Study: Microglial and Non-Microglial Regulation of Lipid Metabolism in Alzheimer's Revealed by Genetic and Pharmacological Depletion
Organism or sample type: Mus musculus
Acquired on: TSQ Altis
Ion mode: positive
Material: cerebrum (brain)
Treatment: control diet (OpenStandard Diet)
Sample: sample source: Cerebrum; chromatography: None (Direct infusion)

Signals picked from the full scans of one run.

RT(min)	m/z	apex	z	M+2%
0.05	955.5	2.5e5	-	-
0.08	937.2	2.4e5	-	-
0.10	873.0	2.5e5	-	-
0.10	952.1	2.2e5	-	-
0.12	991.1	2.4e5	-	-
0.13	636.9	2.4e5	-	-
0.13	689.1	2.3e5	-	-
0.13	996.3	2.3e5	-	-
0.15	925.3	2.1e5	-	-
0.17	897.1	2.6e5	-	-
0.18	964.3	2.2e5	-	-
0.22	728.9	2.6e5	-	-
0.22	902.1	2.3e5	-	-
0.23	882.0	1.9e5	-	-
0.25	961.2	2.3e5	-	-
0.27	935.0	2.3e5	-	-
0.27	978.8	2.1e5	-	-
0.27	992.3	1.8e5	-	-
0.30	938.1	2.0e5	-	-
0.33	982.3	2.5e5	-	-
0.33	748.9	2.1e5	-	-
0.33	947.2	1.7e5	-	-
0.35	962.4	2.5e5	-	-
0.35	952.5	2.4e5	-	-
0.35	886.9	2.2e5	1	-
0.35	932.2	2.0e5	-	-
0.37	954.3	1.9e5	-	-
0.38	988.4	2.4e5	-	-
0.38	860.3	2.4e5	-	-
0.38	917.3	2.2e5	-	-
0.40	826.4	2.7e5	-	-
0.40	698.2	1.6e5	-	-
0.42	882.0	1.8e5	-	-
0.43	861.1	2.6e5	-	-
0.43	886.2	1.9e5	-	-
0.45	979.2	2.3e5	-	-
0.47	902.1	1.7e5	-	-
0.48	902.9	2.6e5	-	-
0.48	976.5	1.8e5	-	-
0.50	890.2	2.1e5	-	-
0.53	862.0	2.0e5	-	-
0.55	856.0	2.6e5	-	-
0.55	927.3	2.5e5	-	-
0.55	970.3	1.7e5	-	-
0.57	981.3	2.5e5	-	-
0.57	989.5	2.5e5	-	-
0.58	992.3	2.2e5	-	-
0.58	963.4	1.7e5	-	-
0.60	892.8	2.4e5	-	-
0.62	906.2	2.4e5	-	-
0.62	939.4	2.2e5	-	-
0.63	878.1	2.1e5	-	-
0.65	851.9	2.0e5	-	-
0.67	891.9	2.5e5	-	-
0.67	951.2	2.1e5	-	-
0.68	837.8	2.6e5	-	-
0.68	891.0	2.4e5	-	-
0.68	921.8	2.4e5	-	-
0.68	948.2	2.3e5	-	-
0.68	966.5	2.2e5	-	-
0.70	919.3	2.4e5	-	-
0.70	959.9	2.0e5	-	-
0.72	635.7	1.4e5	-	-
0.75	991.3	2.2e5	-	-
0.75	911.0	2.2e5	-	-
0.75	980.3	2.1e5	-	-
0.75	879.1	1.5e5	-	-
0.77	728.8	2.2e5	-	-
0.78	872.1	1.7e5	-	-
0.80	936.0	2.5e5	-	-
0.80	920.0	2.4e5	-	-
0.80	677.8	2.4e5	-	-
0.80	962.0	2.3e5	-	-
0.80	993.3	2.2e5	-	-
0.80	907.0	2.2e5	-	-
0.80	608.1	1.9e5	-	-
0.82	966.9	2.6e5	-	-
0.83	749.8	2.2e5	-	-
0.83	594.5	2.2e5	-	-
0.83	989.4	2.1e5	-	-
0.85	950.5	2.1e5	-	-
0.85	882.1	1.6e5	-	-
0.87	928.3	2.6e5	-	-
0.89	952.2	2.4e5	-	-
0.89	967.4	2.3e5	-	-
0.90	910.1	2.4e5	-	-
0.90	976.6	2.4e5	-	-
0.99	905.2	1.9e5	-	-
5.02	933.3	2.6e5	-	-
5.02	911.2	2.5e5	-	-
5.06	965.1	2.5e5	-	-
5.08	894.2	2.6e5	-	-
5.34	971.3	2.7e5	-	-
5.42	993.1	2.2e5	-	-
5.45	938.0	2.2e5	-	-
5.50	945.4	2.5e5	-	-
5.57	999.5	2.3e5	-	-
5.66	938.2	2.1e5	-	-
5.76	978.4	2.6e5	-	-
5.76	971.1	2.5e5	-	-
5.76	861.0	2.4e5	-	-
5.77	989.3	2.4e5	-	-
5.88	948.4	2.6e5	-	-
5.91	991.3	2.6e5	-	-
5.99	973.1	2.2e5	-	-
6.11	952.2	2.6e5	-	-
6.35	944.3	2.3e5	-	-
6.37	881.6	2.5e5	-	-
6.45	880.2	2.5e5	-	-
6.57	967.3	2.7e5	-	-
6.69	894.1	2.4e5	-	-
6.69	992.3	2.3e5	-	-
6.75	950.1	2.6e5	-	-
6.77	935.2	2.0e5	-	-
6.80	964.4	2.5e5	-	-
